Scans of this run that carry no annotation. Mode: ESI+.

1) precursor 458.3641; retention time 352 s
85.0340 100
109.1057 15
135.1218 18
144.1059 23
149.1003 28
251.2400 18
279.2364 14
315.2550 71
353.2689 24
414.2728 28

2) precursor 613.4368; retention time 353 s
103.0796 24
117.0944 6
131.0749 100
132.0780 7
133.1069 5
162.0595 4
175.1383 6
189.1142 6
313.1579 11
611.3823 7

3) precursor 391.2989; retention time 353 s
145.1057 71
147.1212 24
149.1369 25
199.1517 28
201.1677 22
215.1833 25
309.2604 100
310.2641 24
337.2552 24
355.2662 54

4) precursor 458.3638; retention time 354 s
85.0337 100
121.1063 22
135.1208 21
144.1056 23
149.1000 44
161.1370 20
251.2406 20
315.2560 46
414.2731 24
456.3358 28

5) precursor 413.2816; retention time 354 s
95.0904 41
121.1054 41
135.1212 58
159.1213 73
252.1914 64
253.1989 53
378.3398 58
395.2992 55
395.3650 48
411.2514 100

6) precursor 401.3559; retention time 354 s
121.1056 52
133.1055 37
135.1210 65
147.1209 71
149.1370 51
161.1366 63
201.1670 51
203.1840 39
215.1830 46
383.3331 100

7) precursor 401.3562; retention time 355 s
107.0894 49
119.0907 40
121.1059 45
133.1062 64
135.1209 61
147.1217 68
149.1369 41
161.1373 67
201.1679 43
383.3331 100

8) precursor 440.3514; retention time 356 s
85.0340 100
109.1062 24
121.1062 28
135.1217 28
144.1065 26
149.1006 61
149.1371 24
189.1303 29
191.1105 27
438.1973 24

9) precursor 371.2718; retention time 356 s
85.0341 100
107.0901 16
133.1050 16
145.1059 18
147.1208 27
185.1357 14
193.0533 30
199.1519 21
213.1667 16
355.2648 59

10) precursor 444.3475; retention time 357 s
85.0340 100
109.1049 18
144.1060 24
149.1007 23
151.0794 25
189.1305 19
191.1108 30
223.2100 18
287.2254 61
325.2411 27

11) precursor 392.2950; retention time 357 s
85.0340 100
119.0904 30
133.1053 22
145.1055 52
147.1212 26
149.1369 26
199.1517 27
215.1828 22
309.2616 56
355.2657 53

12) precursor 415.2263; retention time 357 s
91.0605 4
95.0907 3
107.0915 10
119.0900 100
120.0938 12
135.0845 14
135.1217 3
147.1214 4
159.1213 4
413.2681 9

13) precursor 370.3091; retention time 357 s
85.0338 100
107.0903 13
133.1045 8
135.1215 10
144.1059 20
147.1228 9
159.1210 11
268.2672 28
311.2240 21
355.2664 20

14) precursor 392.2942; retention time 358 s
85.0339 100
91.0597 8
105.0742 10
119.0903 11
133.1051 12
144.1057 14
145.1055 8
183.0691 16
203.1831 8
333.2091 19

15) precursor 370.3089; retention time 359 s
85.0338 100
109.1059 6
121.1044 8
135.1217 6
144.1063 21
145.1081 8
191.1838 8
268.2666 16
311.2255 13
355.2651 13

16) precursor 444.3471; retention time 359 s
85.0337 100
121.1059 22
133.1052 24
149.1006 35
151.0805 58
159.1209 22
161.1369 23
191.1106 54
287.2245 25
425.3443 30

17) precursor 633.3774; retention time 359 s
85.0338 92
119.0902 34
122.0321 31
130.0902 79
144.1061 84
145.1064 35
274.1157 39
411.2547 61
563.3776 100
564.3843 33

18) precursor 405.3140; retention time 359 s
95.0909 25
109.1055 20
121.1059 20
126.0267 39
133.1069 28
135.1207 19
147.1213 20
159.1205 27
279.2356 100
369.2782 28

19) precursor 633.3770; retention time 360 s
85.0337 54
117.0958 15
122.0326 21
130.0900 34
144.1064 42
145.1051 16
274.1143 20
411.2546 31
563.3769 100
564.3805 26

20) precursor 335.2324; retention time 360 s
95.0908 4
105.0745 3
109.1060 3
123.0852 6
135.1201 8
151.0790 100
152.0833 13
177.1301 3
191.1090 12
333.2027 3

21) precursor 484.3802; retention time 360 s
85.0339 36
95.0907 17
121.1061 23
135.1212 21
144.1063 21
149.0999 100
161.1371 17
189.1313 36
305.2507 37
478.2155 20

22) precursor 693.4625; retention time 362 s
131.0751 10
621.4203 100
622.4254 36
623.4250 8

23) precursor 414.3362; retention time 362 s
95.0905 100
109.1063 53
119.0902 52
123.1209 45
145.1060 39
159.1217 39
161.1371 34
193.1985 37
211.2104 34
395.2966 66

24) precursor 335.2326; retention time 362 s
95.0896 4
109.1049 5
123.0857 10
135.1209 6
151.0798 100
152.0832 16
159.1205 5
177.0958 14
191.1120 15
205.1274 5

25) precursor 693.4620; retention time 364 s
131.0745 11
621.4188 100
622.4233 32
623.4253 6

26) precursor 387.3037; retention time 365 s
105.0737 26
119.0896 26
145.1062 29
159.1195 50
161.1362 25
199.1527 39
211.1523 29
213.1676 29
369.2803 100
370.2872 28

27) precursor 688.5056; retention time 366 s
103.0798 11
117.0959 10
131.0746 100
132.0784 9
189.1146 12
247.1596 5
357.2811 11
621.4199 25
685.4551 26
686.4590 16

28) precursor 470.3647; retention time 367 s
85.0340 100
95.0904 13
121.1067 30
135.1212 22
144.1063 28
147.1219 18
277.2204 53
278.2208 13
361.2397 15
379.2511 20

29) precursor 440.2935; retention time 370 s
95.0894 6
109.1054 6
149.1001 25
175.1198 5
189.1322 7
268.2659 18
299.2610 100
300.2649 24
437.3476 8
438.3506 6

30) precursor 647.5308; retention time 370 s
95.0909 5
109.1056 6
123.1209 4
135.1219 4
243.2137 6
261.2245 24
279.2350 100
280.2380 21
297.2451 28
298.2493 7

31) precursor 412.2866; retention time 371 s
95.0913 38
107.0902 33
133.1055 38
145.1052 32
147.1211 49
149.1356 33
161.1381 40
357.2815 100
395.2964 42
397.3128 36

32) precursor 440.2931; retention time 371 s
95.0902 5
109.1051 8
147.1205 5
149.1006 25
175.1185 5
189.1324 7
268.2663 13
299.2610 100
300.2632 20
437.3470 6

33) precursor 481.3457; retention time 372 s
149.1007 16
150.1046 3
184.0763 21
189.1303 7
306.2822 100
307.2839 31
313.2163 4
341.2119 3
397.2729 13
398.2710 4

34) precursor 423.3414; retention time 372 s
121.1064 5
145.1059 5
149.1002 100
149.1375 5
150.1036 11
159.1224 4
175.1165 4
189.1308 11
201.1297 4
203.1469 8

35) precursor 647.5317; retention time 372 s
95.0910 5
109.1064 7
123.1211 5
137.1372 5
243.2133 5
261.2242 19
279.2350 100
280.2382 22
297.2452 28
298.2472 6

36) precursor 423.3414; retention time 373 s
107.0900 5
121.1054 6
123.0490 7
137.0649 6
149.1006 100
149.1369 5
150.1034 12
161.1376 4
189.1312 12
203.1474 7

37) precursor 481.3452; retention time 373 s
149.1006 37
150.1046 8
184.0777 30
189.1301 17
306.2824 100
307.2849 36
337.2738 8
397.2707 19
398.2776 6
463.3182 6

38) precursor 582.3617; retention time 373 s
146.0644 100
147.0676 12
174.0587 73
175.0624 8
192.0692 97
193.0725 11
245.1565 6
355.2653 83
356.2687 23
579.8109 4

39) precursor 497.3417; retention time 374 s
104.1124 18
125.0028 6
135.1227 6
149.1010 17
184.0775 100
185.0794 9
355.2267 7
479.3158 8
494.3277 16
495.3158 15

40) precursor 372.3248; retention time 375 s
85.0340 100
95.0899 11
107.0904 11
109.1068 11
144.1060 17
147.1205 16
149.1358 11
161.1361 12
313.2394 24
357.2809 19

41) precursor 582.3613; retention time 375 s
146.0640 100
147.0682 10
174.0588 64
175.0631 7
192.0690 87
193.0724 12
245.1576 4
337.2552 5
355.2646 80
356.2703 23

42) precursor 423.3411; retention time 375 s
109.1056 9
121.1053 8
123.0490 18
137.0641 13
149.0999 100
149.1361 13
163.0785 7
189.1325 13
203.1465 8
389.3082 7

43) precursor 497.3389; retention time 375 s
104.1108 27
131.0739 18
149.0994 26
184.0759 100
189.1304 18
333.2417 54
461.2988 20
461.7956 17
479.3110 20
495.3082 53

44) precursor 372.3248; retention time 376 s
85.0336 100
121.1059 10
144.1056 15
149.1003 37
161.1376 10
175.1134 10
189.1302 27
211.2104 12
313.2393 22
357.2798 10

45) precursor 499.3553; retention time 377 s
131.0733 4
149.0998 2
184.0748 3
333.2439 10
461.2936 10
461.7887 2
479.3173 6
497.3198 100
497.8067 15

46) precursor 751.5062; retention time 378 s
131.0753 19
679.4619 100
680.4642 38
681.4702 11

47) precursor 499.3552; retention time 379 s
149.1359 5
317.2465 6
333.2409 12
461.2944 11
461.7913 6
479.3217 7
496.3151 6
496.3647 6
497.3179 100
497.8027 17

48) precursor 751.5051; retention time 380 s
131.0748 21
679.4598 100
680.4626 33

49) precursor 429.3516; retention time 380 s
107.0905 23
119.0896 21
145.1048 25
147.1214 36
159.1221 40
199.1513 21
213.1677 30
303.2348 31
411.3271 100
412.3320 33

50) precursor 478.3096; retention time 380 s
104.1122 19
149.0993 26
184.0776 43
189.1308 15
306.2818 26
337.2772 100
338.2820 28
411.3275 13
475.2916 22
475.7926 12

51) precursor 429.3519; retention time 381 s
105.0747 17
133.1061 22
145.1058 28
147.1210 26
159.1212 25
161.1380 21
255.2133 18
303.2340 21
411.3292 100
412.3316 27

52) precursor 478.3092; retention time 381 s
104.1127 31
109.1063 17
147.1211 16
149.1014 44
184.0769 41
189.1310 18
337.2768 100
338.2810 31
411.3276 31
475.2940 28

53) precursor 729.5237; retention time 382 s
103.0804 16
117.0958 7
131.0748 100
132.0788 8
175.1361 8
189.1145 11
353.2682 4
401.1991 4
520.3372 6
727.4504 5

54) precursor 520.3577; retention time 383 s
86.1023 5
104.1119 23
125.0043 7
184.0773 100
185.0806 7
258.1137 3
337.2768 3
502.3307 4

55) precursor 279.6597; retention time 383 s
104.1118 48
112.9958 21
125.0042 25
131.0063 22
136.9355 21
154.9457 21
180.9619 18
184.0773 100
198.9720 25
216.9823 24

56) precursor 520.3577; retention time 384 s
86.1019 5
104.1119 25
125.0043 7
184.0773 100
185.0804 6
258.1129 3
337.2757 3
502.3304 4

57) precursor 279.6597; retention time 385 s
104.1121 54
112.9966 22
125.0042 26
131.0051 20
154.9457 22
172.9561 21
180.9609 20
184.0775 100
198.9711 20
216.9807 21

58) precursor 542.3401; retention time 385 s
86.1012 7
104.1119 50
105.1155 3
146.9860 14
184.0773 51
337.2080 4
337.2752 13
483.2497 100
484.2505 20
485.2577 5

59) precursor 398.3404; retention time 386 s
85.0337 100
95.0914 9
107.0909 9
133.1074 13
135.1217 13
144.1058 15
147.1211 8
159.1192 10
213.1670 10
339.2564 13

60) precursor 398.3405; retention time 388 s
85.0341 100
86.0369 7
95.0915 6
121.1056 11
135.0855 7
135.1205 7
144.1066 22
145.1059 7
161.1367 7
339.2526 12

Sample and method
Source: Mus musculus
MS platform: impact
Time: day 7 post-infection
Extract: 50% methanol
Infection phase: post
Material: feces
Method: LC-MS C18 positive ESI, maXis Impact
Health: Chagas disease (infected)
Treatment: Trypanosoma cruzi infection (CL+Luc)
Latitude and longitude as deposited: 32.84 N, 117.26 W
Keywords: Chagas, fecal, Trypanosoma cruzi
Accession: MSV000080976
